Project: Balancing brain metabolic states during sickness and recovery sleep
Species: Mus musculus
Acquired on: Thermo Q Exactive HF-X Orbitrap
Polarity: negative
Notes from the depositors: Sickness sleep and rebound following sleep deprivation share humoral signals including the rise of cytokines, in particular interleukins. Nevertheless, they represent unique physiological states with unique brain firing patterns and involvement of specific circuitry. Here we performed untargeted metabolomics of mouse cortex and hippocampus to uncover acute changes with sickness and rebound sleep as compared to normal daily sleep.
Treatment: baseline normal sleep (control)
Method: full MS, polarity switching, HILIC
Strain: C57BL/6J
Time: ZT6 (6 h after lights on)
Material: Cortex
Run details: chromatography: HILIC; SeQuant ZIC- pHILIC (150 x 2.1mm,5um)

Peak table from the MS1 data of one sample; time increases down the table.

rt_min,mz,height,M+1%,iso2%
4.94,245.0778,3.3e5,-,-
4.94,147.0297,3.2e5,-,-
4.96,103.0148,3.8e6,2,-
5.01,109.0406,1.5e6,-,-
5.01,107.0362,1.2e6,-,-
5.01,132.0566,1.0e6,-,-
5.01,91.0301,1.0e6,-,-
5.01,92.0254,7.9e5,-,-
5.01,145.0519,6.4e5,-,-
5.01,120.0566,6.3e5,-,-
5.01,163.0625,5.8e5,-,-
5.01,148.0516,5.2e5,-,-
5.01,130.0409,5.2e5,-,-
5.01,121.0518,5.1e5,-,-
5.01,107.0443,4.8e5,-,-
5.01,105.0457,4.6e5,-,-
5.01,136.0515,4.6e5,-,-
5.01,133.0519,4.4e5,-,-
5.01,131.0362,3.9e5,-,-
5.01,118.0410,3.8e5,-,-
5.01,150.0672,3.5e5,-,-
5.01,134.0359,3.3e5,-,-
5.01,110.0359,3.2e5,-,-
5.01,122.0359,2.8e5,-,-
5.03,101.0607,4.6e6,-,-
5.03,255.2329,3.3e6,-,-
5.03,112.9855,9.1e5,-,-
5.05,96.9695,1.9e6,-,-
5.05,328.0451,9.0e5,16,-
5.05,173.0954,4.7e5,-,-
5.09,73.0295,2.7e6,-,-
5.09,166.9936,1.5e6,-,-
5.09,346.1189,5.5e5,10,-
5.09,322.1141,3.0e5,-,-
5.11,129.0920,2.8e6,-,-
5.11,174.0407,2.2e6,-,-
5.11,112.0515,7.6e5,-,-
5.13,101.0607,4.7e6,-,-
5.13,138.0195,3.9e6,-,-
5.13,96.9695,1.8e6,-,-
5.13,146.0458,1.5e6,-,-
5.13,75.0087,1.1e6,-,-
5.13,135.9449,9.3e5,-,-
5.16,173.0954,1.1e6,-,-
5.18,193.0716,7.3e5,-,-
5.20,143.1076,3.8e6,-,-
5.20,146.0458,1.6e6,6,18
5.20,109.0406,7.8e5,-,-
5.20,102.0559,7.2e5,-,-
5.20,165.0749,6.7e5,-,-
5.20,156.0752,4.0e5,-,-
5.20,163.0623,3.5e5,-,-
5.22,106.0409,4.2e6,-,-
5.22,217.0828,1.6e6,-,-
5.22,107.0362,5.9e5,-,-
5.22,126.0308,5.9e5,-,-
5.22,132.0566,5.6e5,-,-
5.22,76.9700,5.5e5,-,-
5.22,91.0300,5.2e5,-,-
5.22,145.0519,3.0e5,-,-
5.22,121.0518,2.8e5,-,-
5.24,166.9935,1.4e6,-,-
5.24,187.0723,8.8e5,-,-
5.26,138.0195,3.9e6,-,-
5.26,146.0457,1.5e6,-,-
5.26,84.0090,1.3e6,-,-
5.26,189.0403,8.2e5,9,-
5.26,294.9932,7.6e5,-,-
5.26,147.0298,3.0e5,-,-
5.28,219.1753,4.0e6,-,-
5.28,96.9695,1.9e6,-,-
5.28,85.0294,1.2e6,-,-
5.31,146.0457,1.5e6,-,-
5.31,235.0822,1.1e6,-,-
5.33,87.0451,3.9e6,-,-
5.33,255.2329,3.1e6,-,-
5.33,95.9801,7.2e5,-,-
5.33,99.0087,4.7e5,-,-
5.35,143.1076,3.8e6,-,-
5.35,129.0920,2.9e6,-,-
5.39,106.0409,2.6e6,-,-
5.39,123.0215,2.9e5,-,-
5.41,101.0607,4.6e6,-,-
5.41,121.0293,4.6e6,-,-
5.41,138.0195,3.8e6,-,-
5.41,73.0294,2.7e6,-,-
5.41,75.0087,8.2e5,-,-
5.41,94.9901,2.9e5,-,-
5.43,115.0399,1.0e6,-,-
5.45,166.9935,1.4e6,-,-
5.45,164.0716,1.0e6,-,-
5.46,87.0450,3.8e6,-,-
5.48,121.0518,3.3e5,-,-
5.50,95.9801,7.3e5,-,-
5.52,101.0607,4.4e6,-,-
5.54,187.0723,2.2e6,9,-
5.56,107.0362,2.1e6,-,-
5.56,121.0518,8.9e5,-,-
5.56,132.0566,8.7e5,-,-
5.56,163.0621,7.1e5,-,-
